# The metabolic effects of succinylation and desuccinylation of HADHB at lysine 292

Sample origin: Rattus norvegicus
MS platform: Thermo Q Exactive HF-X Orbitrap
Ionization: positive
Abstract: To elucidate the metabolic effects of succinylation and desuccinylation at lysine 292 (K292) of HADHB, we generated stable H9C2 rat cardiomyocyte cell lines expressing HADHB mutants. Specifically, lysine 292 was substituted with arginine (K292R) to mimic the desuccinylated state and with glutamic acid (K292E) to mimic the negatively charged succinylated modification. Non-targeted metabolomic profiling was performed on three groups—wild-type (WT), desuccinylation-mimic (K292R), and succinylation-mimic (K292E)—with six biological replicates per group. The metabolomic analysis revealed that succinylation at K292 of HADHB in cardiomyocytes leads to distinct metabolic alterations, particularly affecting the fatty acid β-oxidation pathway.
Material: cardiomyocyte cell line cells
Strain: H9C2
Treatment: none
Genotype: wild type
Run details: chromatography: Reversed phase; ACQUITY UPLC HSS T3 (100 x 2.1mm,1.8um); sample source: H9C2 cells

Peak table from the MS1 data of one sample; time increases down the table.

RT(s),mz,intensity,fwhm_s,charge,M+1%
8,80.0500,8.4e6,5,-,-
8,239.1054,7.7e5,18,-,-
9,218.0606,7.3e5,29,-,-
11,80.0500,8.9e6,9,-,-
13,81.0535,7.5e5,13,-,-
13,155.1431,7.5e5,27,-,-
15,182.0319,7.9e5,19,-,-
18,612.1814,9.3e5,29,-,-
18,235.2057,7.9e5,14,-,-
18,385.3464,7.7e5,24,-,-
18,75.0574,7.3e5,8,-,-
18,594.1586,7.8e5,12,-,-
20,86.0605,4.5e6,5,-,-
21,85.0765,2.7e6,4,-,-
21,684.1979,8.1e5,29,-,-
21,133.0859,7.3e5,18,-,-
22,80.0500,9.1e6,11,1,8
22,130.1592,8.8e5,22,-,-
22,348.0692,8.0e5,20,-,-
26,86.0605,4.5e6,16,-,-
28,134.9966,7.3e5,26,-,-
30,80.0500,7.9e6,9,-,-
30,81.5212,6.2e6,8,-,-
35,237.6729,1.2e6,3,-,-
36,132.0772,8.4e6,5,-,-
36,94.0457,8.0e6,5,-,-
36,229.0992,7.7e6,4,3,36
36,165.0511,6.3e6,5,-,-
36,158.7846,5.6e6,5,-,-
36,306.1373,5.2e6,4,3,48
36,458.7045,4.5e6,4,2,41
36,343.1443,4.2e6,5,-,-
36,123.0405,2.2e6,4,-,-
36,109.5974,2.0e6,5,-,-
36,145.6074,1.5e6,5,-,-
36,156.9776,1.5e6,6,-,-
36,179.5907,1.3e6,4,-,-
36,94.5464,1.3e6,4,-,-
36,95.0444,1.3e6,5,-,-
36,142.0352,1.2e6,5,-,-
36,260.1052,1.2e6,3,-,-
36,184.0453,1.1e6,5,-,-
36,196.1223,1.1e6,3,-,-
36,138.1072,1.1e6,5,-,-
36,167.0485,8.8e5,3,-,-
36,98.0969,7.4e5,3,-,-
36,377.6756,4.3e6,3,2,36
36,300.6460,2.2e6,5,-,-
36,307.6526,1.8e6,3,-,-
36,168.4444,1.5e6,4,-,-
36,160.1808,1.3e6,6,-,-
36,99.0141,1.2e6,4,-,-
36,135.1059,8.1e5,3,-,-
36,127.1232,7.3e5,32,-,-
37,278.9537,8.3e6,3,-,-
37,360.9569,7.2e6,4,-,-
37,442.9612,4.0e6,4,-,-
37,140.0684,2.8e6,6,-,-
38,135.0030,5.6e6,4,-,-
38,313.2356,4.8e6,8,-,-
38,299.0097,4.1e6,4,-,-
38,490.9621,3.8e6,5,-,-
38,263.1465,3.0e6,7,-,-
38,132.9873,1.9e6,5,-,-
39,325.1607,2.8e6,5,-,-
39,237.1461,2.0e6,11,-,-
39,251.1259,1.7e6,5,-,-
39,269.2088,1.0e6,7,-,-
39,638.5146,9.7e6,3,-,-
39,186.1181,8.3e6,7,-,-
39,239.1620,7.9e6,7,1,17
39,254.9828,7.7e6,3,-,-
39,348.9901,6.8e6,6,-,-
39,728.0012,6.7e6,2,-,-
39,130.0866,5.7e6,6,-,-
39,75.4443,4.9e6,3,-,-
39,601.0906,4.5e6,2,-,-
39,87.7485,4.3e6,4,-,-
39,239.0895,4.2e6,7,-,-
39,355.0842,4.1e6,4,-,-
39,183.0627,4.0e6,6,-,-
39,500.9915,3.7e6,3,-,-
39,108.2485,3.6e6,4,-,-
39,156.0767,3.6e6,7,-,-
39,128.7484,3.3e6,3,-,-
39,541.1233,3.3e6,21,-,-
39,84.5558,3.2e6,3,-,-
39,336.9871,2.7e6,3,-,-
39,213.1099,2.6e6,7,-,-
39,87.7515,2.5e6,4,-,-
39,108.2529,2.1e6,3,-,-
39,437.0860,2.1e6,3,-,-
39,615.1351,2.0e6,4,-,-
39,309.2041,2.0e6,10,-,-
39,177.0611,1.9e6,4,-,-
39,352.9843,1.9e6,5,-,-
40,555.9682,9.0e6,3,-,-
40,125.0210,8.5e6,7,-,-
40,191.0768,7.1e6,4,-,-
40,169.0952,5.9e6,5,-,-
40,467.1030,4.8e6,11,-,-
40,133.0973,4.0e6,6,-,-
40,195.0995,3.2e6,13,-,-
40,204.9679,3.1e6,3,-,-
40,197.0783,2.9e6,6,-,-
40,165.0136,2.6e6,4,-,-
40,155.0791,2.6e6,5,-,-
40,290.0862,2.5e6,7,-,-
40,147.0030,2.5e6,4,-,-
40,90.9771,2.4e6,3,-,-
40,228.1289,1.6e6,6,-,-
40,413.2665,1.5e6,5,-,-
40,171.0631,1.4e6,6,-,-
41,302.1442,6.0e6,7,-,-
41,357.2603,5.3e6,7,-,-
41,152.0321,4.2e6,7,-,-
41,159.0274,3.2e6,6,-,-
41,147.1622,2.9e6,7,-,-
41,215.2229,2.8e6,9,-,-
41,166.0475,1.9e6,8,-,-
41,185.0423,1.8e6,7,-,-
41,209.1145,1.5e6,8,-,-
42,124.9377,6.0e6,2,-,-
42,178.0087,4.5e6,4,-,-
42,408.9589,4.2e6,6,-,-
42,468.1016,2.4e6,9,-,-
42,202.9032,7.8e6,2,-,-
42,304.9103,7.7e6,3,-,-
42,284.8420,6.4e6,2,-,-
42,238.8635,6.0e6,3,-,-
42,185.9899,3.4e6,2,-,-
42,178.9453,2.0e6,16,-,-
42,288.0585,1.8e6,4,-,-
43,634.5903,8.7e6,12,-,-
43,576.6329,7.1e6,13,-,-
43,518.6725,6.8e6,13,-,-
43,472.6948,6.3e6,6,-,-
43,228.0367,6.3e6,5,-,-
43,432.7420,6.3e6,6,-,-
43,436.7371,6.0e6,7,-,-
43,378.7767,5.9e6,7,-,-
43,264.0143,5.8e6,6,-,-
43,460.7151,5.2e6,13,-,-
43,392.7515,3.0e6,7,-,-
43,438.7327,2.9e6,5,-,-
43,492.6925,2.6e6,7,-,-
43,156.9639,2.0e6,10,-,-
43,520.6690,1.9e6,4,-,-
44,280.0926,6.2e6,5,-,-
44,202.8564,4.5e6,7,-,-
44,804.4771,2.6e6,4,-,-
44,494.6908,1.7e6,4,-,-
45,392.7057,9.5e6,5,-,-
45,610.5668,9.4e6,4,-,-
45,784.4400,9.3e6,4,-,-
45,444.6719,9.2e6,5,-,-
45,216.8334,9.2e6,7,-,-
45,552.6064,8.9e6,5,-,-
45,682.5008,7.9e6,5,-,-
45,620.5438,7.6e6,5,-,-
45,114.8935,6.3e6,12,-,-
45,626.5321,6.0e6,5,-,-
45,778.4504,5.6e6,5,-,-
45,786.4337,5.1e6,4,-,-
45,794.4181,4.0e6,4,-,-
45,720.4867,4.0e6,3,-,-
45,181.9298,3.8e6,14,-,-
45,726.4840,3.8e6,4,-,-
45,404.6856,3.8e6,4,-,-
45,898.3625,3.5e6,5,-,-
45,580.5598,3.3e6,4,-,-
45,320.7698,3.3e6,7,-,-
45,614.5544,3.2e6,3,-,-
45,762.4974,3.0e6,13,-,-
45,394.7033,2.8e6,4,-,-
45,763.5145,2.8e6,4,-,-
45,788.4322,2.7e6,4,-,-
45,765.5115,2.7e6,4,-,-
45,736.4660,2.3e6,4,-,-
45,822.4457,2.3e6,4,-,-
45,728.4752,2.2e6,4,-,-
45,618.5477,2.1e6,4,-,-
45,640.5102,2.0e6,3,-,-
45,616.5543,1.9e6,4,-,-
45,660.5361,1.9e6,4,-,-
45,228.8129,1.7e6,3,-,-
45,524.6002,1.6e6,4,-,-
45,494.6484,9.8e6,5,-,-
45,562.5856,9.3e6,5,-,-
45,798.4104,9.0e6,4,-,-
45,436.6876,9.0e6,5,-,-
45,156.8774,8.8e6,9,-,-
45,680.5055,8.0e6,4,-,-
45,334.7475,8.0e6,5,-,-
45,662.5265,7.7e6,7,-,-
45,668.5165,7.4e6,3,-,-
45,800.4102,6.5e6,4,-,-
45,796.4161,6.4e6,4,-,-
45,722.4861,6.0e6,4,-,-
45,568.5794,6.0e6,4,-,-
